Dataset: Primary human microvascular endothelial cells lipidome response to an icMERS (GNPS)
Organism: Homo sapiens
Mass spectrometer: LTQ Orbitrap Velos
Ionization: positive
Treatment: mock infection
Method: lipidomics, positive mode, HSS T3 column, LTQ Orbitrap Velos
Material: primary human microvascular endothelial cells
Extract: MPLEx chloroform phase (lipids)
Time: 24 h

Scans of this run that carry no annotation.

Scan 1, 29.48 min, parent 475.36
strong (>30%): 418.221 419.224
medium (5-30%): 195.138 196.141 325.309 326.313 362.159 363.162
weak (<5%): 123.116 361.155

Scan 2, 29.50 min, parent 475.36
strong (>30%): 419.292 458.364
medium (5-30%): 418.360
weak (<5%): 325.352 332.194

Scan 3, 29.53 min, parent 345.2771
strong (>30%): 201.127 345.278
weak (<5%): 135.080 149.060 173.096 177.091 187.112 219.138 243.174 289.098

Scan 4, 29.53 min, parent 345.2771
strong (>30%): 201.133
medium (5-30%): 219.109 243.146 327.294
weak (<5%): 149.162 173.120 233.137 251.139 289.067

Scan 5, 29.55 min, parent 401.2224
strong (>30%): 345.182 383.325
medium (5-30%): 233.159 311.263 346.264 365.346 384.397
weak (<5%): 289.161 355.074 382.332

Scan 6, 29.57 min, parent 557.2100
strong (>30%): 539.949
medium (5-30%): 183.140 340.018 501.285 538.757
weak (<5%): 337.354 483.404 500.322 521.302 540.575

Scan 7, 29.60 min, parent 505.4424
strong (>30%): 393.313
medium (5-30%): 281.207 487.455 488.358 496.866
weak (<5%): 239.147 351.315 394.290 497.483

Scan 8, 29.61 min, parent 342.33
strong (>30%): 314.375 324.386
medium (5-30%): 81.061 95.067 109.092 110.128 123.139 268.313 286.324 312.374

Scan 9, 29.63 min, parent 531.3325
strong (>30%): 419.196
medium (5-30%): 363.165 418.220 475.254
weak (<5%): 213.031 245.034 245.223 307.111 417.217 450.449

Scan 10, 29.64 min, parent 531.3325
strong (>30%): 475.298
medium (5-30%): 419.199 474.502 513.484
weak (<5%): 418.345 473.511 514.415

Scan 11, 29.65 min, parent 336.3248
strong (>30%): 336.325
medium (5-30%): 97.101 111.117 301.288 319.299
weak (<5%): 95.085 109.101 123.117 152.143 164.143

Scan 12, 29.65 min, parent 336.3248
strong (>30%): 301.352 319.344
medium (5-30%): 212.256 240.291
weak (<5%): 97.098 192.207 198.227 206.249 252.307 266.259

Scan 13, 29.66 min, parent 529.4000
strong (>30%): 417.218 473.280
medium (5-30%): 267.114
weak (<5%): 211.052 361.156

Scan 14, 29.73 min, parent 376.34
strong (>30%): 250.192 321.171 358.401 359.283
medium (5-30%): 151.073 236.162 293.199 294.222 302.227 341.282

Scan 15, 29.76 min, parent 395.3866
strong (>30%): 95.085 97.101 109.101 111.116 123.117 137.132 151.148
medium (5-30%): 125.132 149.132 191.179

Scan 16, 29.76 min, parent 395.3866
strong (>30%): 95.133 109.134 111.130 123.134 137.148 151.160 165.180 193.210 359.393 377.379

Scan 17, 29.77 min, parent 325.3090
strong (>30%): 95.085 97.101 109.101 111.116 121.101 123.117 137.132 149.133 151.148 307.298

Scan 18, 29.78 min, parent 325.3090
strong (>30%): 307.287
medium (5-30%): 123.045 171.195 185.123 213.160 227.169 241.264 255.248 269.266 289.284

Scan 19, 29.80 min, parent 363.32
strong (>30%): 251.181 307.169 345.289 363.317
medium (5-30%): 123.098 149.107 205.244 223.217 247.172 327.301

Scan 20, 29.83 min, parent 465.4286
strong (>30%): 95.085 97.101 109.101 123.117 137.132 151.148 447.419
medium (5-30%): 111.116 140.143 163.148

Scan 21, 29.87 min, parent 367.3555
strong (>30%): 95.085 97.101 109.101 111.116 123.117 137.132 151.148 165.164
medium (5-30%): 149.132 322.309

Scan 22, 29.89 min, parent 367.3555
strong (>30%): 349.309
medium (5-30%): 109.135 125.135 137.040 151.102 165.115 307.157 331.301 340.352 350.297

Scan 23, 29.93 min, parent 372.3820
strong (>30%): 296.331 372.383
medium (5-30%): 102.091 300.325
weak (<5%): 282.315 311.294 336.362 354.372

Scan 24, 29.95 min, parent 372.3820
strong (>30%): 296.342 354.348 355.273
medium (5-30%): 301.322 310.785 316.219 326.888 337.232 353.681 356.094

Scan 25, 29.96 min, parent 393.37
strong (>30%): 109.101 393.366
medium (5-30%): 95.085 97.101 123.117 137.132 151.148 335.330 351.361 376.258

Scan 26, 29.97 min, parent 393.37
strong (>30%): 375.395 376.297
medium (5-30%): 109.115 123.120 151.161 191.185 233.250 281.231 335.310 357.409

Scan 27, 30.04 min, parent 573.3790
strong (>30%): 555.311
medium (5-30%): 286.302 287.295 461.417 515.461 556.286
weak (<5%): 288.351 485.427 517.479 564.619

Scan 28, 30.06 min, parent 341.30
strong (>30%): 95.089 267.249 285.241 323.323
medium (5-30%): 83.101 97.113 109.099 111.113 123.108 137.100

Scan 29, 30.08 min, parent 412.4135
strong (>30%): 394.375 395.389
medium (5-30%): 301.196 356.259 357.298
weak (<5%): 261.092 355.346 366.285 367.362 377.407

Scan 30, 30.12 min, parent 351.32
strong (>30%): 333.326
medium (5-30%): 109.087 123.075 137.051 151.117 165.128 275.319 293.331 295.194 315.244
